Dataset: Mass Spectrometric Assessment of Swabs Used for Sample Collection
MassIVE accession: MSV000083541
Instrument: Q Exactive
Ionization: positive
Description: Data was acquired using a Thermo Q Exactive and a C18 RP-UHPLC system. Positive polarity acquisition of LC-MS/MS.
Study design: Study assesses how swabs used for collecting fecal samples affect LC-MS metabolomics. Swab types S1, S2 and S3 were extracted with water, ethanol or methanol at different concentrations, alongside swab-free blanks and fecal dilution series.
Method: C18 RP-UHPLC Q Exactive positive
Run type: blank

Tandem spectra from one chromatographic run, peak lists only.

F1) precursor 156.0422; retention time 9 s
57.951 | 0.01,
59.040 | 0.02,
67.055 | 0.02,
70.958 | 0.01,
72.937 | 0.57,
74.097 | 0.14,
74.938 | 0.02,
90.948 | 0.21,
108.958 | 0.03,
113.964 | 0.78,
114.948 | 0.02,
115.965 | 0.02,
126.971 | 0.02,
130.063 | 0.11,
131.974 | 0.42,
132.959 | 0.09,
132.977 | 0.02,
141.959 | 0.03,
149.962 | 0.02,
156.042 | 1.00

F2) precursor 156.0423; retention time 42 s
53.940 | 0.02,
56.965 | 0.02,
72.937 | 0.51,
74.097 | 0.17,
74.938 | 0.01,
90.948 | 0.16,
108.958 | 0.03,
113.964 | 0.71,
114.966 | 0.02,
115.870 | 0.01,
115.964 | 0.02,
126.972 | 0.01,
130.063 | 0.10,
131.974 | 0.42,
132.959 | 0.05,
132.978 | 0.02,
141.960 | 0.02,
156.042 | 1.00

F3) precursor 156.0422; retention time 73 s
56.965 | 0.03,
66.931 | 0.01,
72.937 | 0.42,
73.938 | 0.02,
74.097 | 0.16,
82.042 | 0.02,
90.948 | 0.16,
96.938 | 0.02,
108.958 | 0.03,
113.964 | 0.57,
114.948 | 0.02,
115.964 | 0.03,
130.063 | 0.14,
131.975 | 0.32,
132.959 | 0.07,
140.047 | 0.02,
141.959 | 0.02,
156.042 | 1.00

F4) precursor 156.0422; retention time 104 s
56.965 | 0.03,
65.097 | 0.02,
72.937 | 0.58,
74.097 | 0.17,
90.948 | 0.21,
108.959 | 0.02,
113.964 | 0.83,
114.964 | 0.02,
115.964 | 0.04,
126.957 | 0.02,
130.063 | 0.16,
131.974 | 0.43,
132.959 | 0.04,
132.976 | 0.03,
156.042 | 1.00

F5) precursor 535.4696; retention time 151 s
57.062 | 0.05,
57.070 | 0.05,
66.948 | 0.06,
97.862 | 0.07,
118.025 | 0.06,
181.193 | 0.08,
188.924 | 0.28,
198.908 | 0.07,
216.921 | 0.50,
373.282 | 0.08,
395.214 | 0.07,
535.471 | 1.00

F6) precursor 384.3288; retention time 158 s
60.995 | 0.02,
92.053 | 0.15,
224.741 | 0.02,
384.329 | 1.00

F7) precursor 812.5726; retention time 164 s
59.050 | 0.11,
91.926 | 0.06,
91.931 | 0.06,
130.110 | 0.06,
159.993 | 0.05,
199.133 | 0.77,
227.201 | 1.00,
553.174 | 0.06,
669.794 | 0.06

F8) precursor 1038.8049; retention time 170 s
283.263 | 0.78,
284.264 | 0.04,
311.294 | 1.00,
312.297 | 0.22

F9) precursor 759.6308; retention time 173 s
91.926 | 0.12,
255.232 | 0.49,
283.263 | 1.00,
284.268 | 0.06,
311.294 | 0.45,
312.300 | 0.06,
371.719 | 0.06

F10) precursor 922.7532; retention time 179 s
62.013 | 0.06,
70.911 | 0.05,
89.060 | 0.05,
166.122 | 0.06,
269.248 | 0.71,
283.264 | 1.00,
284.266 | 0.07,
297.278 | 0.99,
311.294 | 0.55,
337.228 | 0.07,
407.376 | 0.07,
582.927 | 0.07,
900.266 | 0.07

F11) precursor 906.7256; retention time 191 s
75.003 | 0.05,
89.953 | 0.04,
91.929 | 0.10,
144.929 | 0.04,
178.917 | 0.05,
283.263 | 0.85,
311.294 | 1.00,
312.298 | 0.09,
382.652 | 0.06,
720.548 | 0.05,
861.586 | 0.05

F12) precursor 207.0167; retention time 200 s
115.964 | 1.00,
116.972 | 0.05,
133.975 | 0.41,
142.975 | 0.02,
156.991 | 0.05,
165.991 | 0.07,
184.002 | 0.13

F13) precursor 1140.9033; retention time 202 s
71.097 | 0.06,
87.998 | 0.05,
92.126 | 0.05,
100.112 | 0.07,
113.021 | 0.06,
283.263 | 0.92,
284.267 | 0.14,
311.294 | 1.00,
312.297 | 0.23

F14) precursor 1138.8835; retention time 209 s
204.846 | 0.04,
238.169 | 0.05,
283.262 | 0.41,
309.279 | 0.54,
311.294 | 1.00,
312.216 | 0.04,
452.128 | 0.04,
532.178 | 0.04,
623.519 | 0.05,
636.568 | 0.05,
727.611 | 0.04

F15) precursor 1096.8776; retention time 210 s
55.067 | 0.03,
104.901 | 0.03,
125.972 | 0.03,
142.982 | 0.03,
148.144 | 0.03,
273.077 | 0.04,
283.263 | 1.00,
284.266 | 0.18,
293.892 | 0.03,
298.240 | 0.03,
311.294 | 1.00,
312.297 | 0.26,
357.162 | 0.03,
386.723 | 0.03,
400.491 | 0.03,
407.219 | 0.03

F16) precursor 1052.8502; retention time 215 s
75.098 | 0.03,
108.884 | 0.04,
213.070 | 0.04,
283.263 | 0.85,
284.266 | 0.17,
311.294 | 1.00,
312.299 | 0.24,
348.070 | 0.04,
860.799 | 0.04

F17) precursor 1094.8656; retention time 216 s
71.050 | 0.02,
95.085 | 0.03,
97.102 | 0.03,
137.006 | 0.02,
283.263 | 0.44,
309.278 | 0.44,
311.295 | 1.00,
312.297 | 0.04,
766.915 | 0.03

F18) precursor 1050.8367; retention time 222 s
57.071 | 0.02,
69.070 | 0.02,
81.070 | 0.03,
89.060 | 0.02,
95.086 | 0.03,
120.062 | 0.02,
128.871 | 0.02,
160.058 | 0.02,
173.997 | 0.02,
181.848 | 0.02,
199.032 | 0.02,
283.263 | 0.43,
309.279 | 0.44,
311.294 | 1.00,
312.297 | 0.04,
504.416 | 0.02,
930.947 | 0.02

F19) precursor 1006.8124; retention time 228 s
57.070 | 0.03,
71.086 | 0.02,
81.071 | 0.02,
95.086 | 0.03,
221.755 | 0.01,
228.744 | 0.02,
232.111 | 0.02,
237.139 | 0.01,
283.263 | 0.87,
284.267 | 0.04,
309.280 | 0.20,
311.294 | 1.00,
312.298 | 0.08

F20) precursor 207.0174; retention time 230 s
84.946 | 0.01,
102.956 | 0.01,
115.964 | 1.00,
116.972 | 0.04,
133.975 | 0.36,
156.991 | 0.04,
165.991 | 0.07,
184.002 | 0.11

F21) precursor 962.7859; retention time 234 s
59.082 | 0.02,
283.263 | 0.77,
284.268 | 0.03,
309.278 | 0.12,
311.294 | 1.00,
312.297 | 0.09,
492.427 | 0.03,
505.379 | 0.03,
532.516 | 0.02,
645.750 | 0.02

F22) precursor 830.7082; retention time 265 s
68.998 | 0.05,
91.926 | 0.07,
122.953 | 0.05,
163.000 | 0.06,
174.173 | 0.06,
190.989 | 0.06,
215.023 | 0.08,
283.262 | 0.54,
290.153 | 0.07,
293.234 | 0.07,
309.280 | 0.35,
311.294 | 1.00,
448.023 | 0.07,
560.013 | 0.09

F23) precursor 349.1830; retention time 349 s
60.896 | 0.01,
63.930 | 0.01,
64.978 | 0.02,
168.969 | 0.01,
196.051 | 0.01,
227.035 | 0.03,
229.013 | 0.02,
268.062 | 0.41,
309.087 | 0.10,
330.260 | 0.01,
349.183 | 1.00

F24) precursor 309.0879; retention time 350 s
98.984 | 0.01,
103.956 | 0.01,
121.966 | 0.03,
138.993 | 0.03,
144.982 | 0.01,
186.993 | 0.03,
204.019 | 0.03,
210.010 | 0.04,
227.036 | 0.12,
228.019 | 0.10,
229.015 | 0.12,
245.047 | 0.01,
251.035 | 0.04,
268.062 | 1.00,
269.066 | 0.07,
309.088 | 0.09

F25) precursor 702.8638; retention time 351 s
90.977 | 0.50,
158.964 | 0.54,
179.826 | 0.03,
195.004 | 0.07,
216.924 | 0.04,
226.952 | 1.00,
328.859 | 0.03,
362.928 | 0.06

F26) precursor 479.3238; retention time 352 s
80.948 | 0.47,
90.977 | 0.32,
98.096 | 0.04,
124.938 | 0.28,
158.964 | 0.07,
161.000 | 0.04,
216.922 | 0.27,
226.952 | 0.05,
311.136 | 0.15,
340.728 | 0.04,
479.324 | 1.00

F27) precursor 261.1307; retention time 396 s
50.076 | 0.03,
71.918 | 0.04,
84.960 | 0.27,
123.832 | 0.04,
148.969 | 0.06,
237.909 | 0.07,
251.923 | 0.06,
261.132 | 1.00

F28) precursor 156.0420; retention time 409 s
72.937 | 0.65,
73.938 | 0.02,
74.097 | 0.10,
74.938 | 0.01,
90.948 | 0.24,
91.948 | 0.01,
96.938 | 0.02,
102.948 | 0.01,
108.958 | 0.07,
111.960 | 0.01,
113.964 | 1.00,
114.948 | 0.01,
114.966 | 0.04,
115.964 | 0.08,
119.951 | 0.01,
126.956 | 0.02,
130.063 | 0.04,
131.974 | 0.57,
132.959 | 0.08,
132.976 | 0.05,
133.975 | 0.03,
137.965 | 0.02,
140.047 | 0.01,
141.960 | 0.01,
144.966 | 0.01,
149.985 | 0.03,
156.042 | 0.48

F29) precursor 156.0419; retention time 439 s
72.937 | 0.61,
74.097 | 0.15,
74.938 | 0.02,
90.948 | 0.24,
95.050 | 0.02,
108.958 | 0.02,
113.964 | 0.88,
114.948 | 0.02,
114.966 | 0.02,
115.964 | 0.03,
130.063 | 0.11,
131.974 | 0.56,
132.959 | 0.09,
132.976 | 0.02,
133.975 | 0.02,
156.042 | 1.00

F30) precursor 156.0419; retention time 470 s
53.939 | 0.02,
71.049 | 0.02,
72.937 | 0.41,
74.097 | 0.19,
90.948 | 0.17,
96.938 | 0.02,
111.919 | 0.02,
113.964 | 0.76,
114.948 | 0.02,
114.967 | 0.02,
115.964 | 0.04,
119.951 | 0.02,
123.044 | 0.01,
130.063 | 0.15,
130.072 | 0.02,
131.974 | 0.39,
132.959 | 0.07,
141.959 | 0.02,
156.042 | 1.00

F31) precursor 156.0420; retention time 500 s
56.965 | 0.02,
72.937 | 0.35,
74.097 | 0.15,
81.933 | 0.02,
90.086 | 0.01,
90.948 | 0.15,
108.959 | 0.03,
113.964 | 0.49,
114.948 | 0.02,
115.964 | 0.06,
119.162 | 0.01,
130.063 | 0.12,
131.974 | 0.31,
132.959 | 0.03,
135.922 | 0.02,
156.042 | 1.00

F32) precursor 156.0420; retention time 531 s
72.937 | 0.40,
74.097 | 0.19,
79.025 | 0.02,
90.948 | 0.15,
96.969 | 0.02,
113.964 | 0.61,
114.889 | 0.02,
114.949 | 0.03,
130.063 | 0.13,
131.858 | 0.02,
131.974 | 0.30,
132.959 | 0.07,
140.047 | 0.02,
156.042 | 1.00

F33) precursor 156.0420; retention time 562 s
72.937 | 0.29,
74.097 | 0.20,
90.948 | 0.08,
113.964 | 0.43,
115.964 | 0.03,
130.063 | 0.13,
131.974 | 0.25,
132.958 | 0.02,
156.042 | 1.00
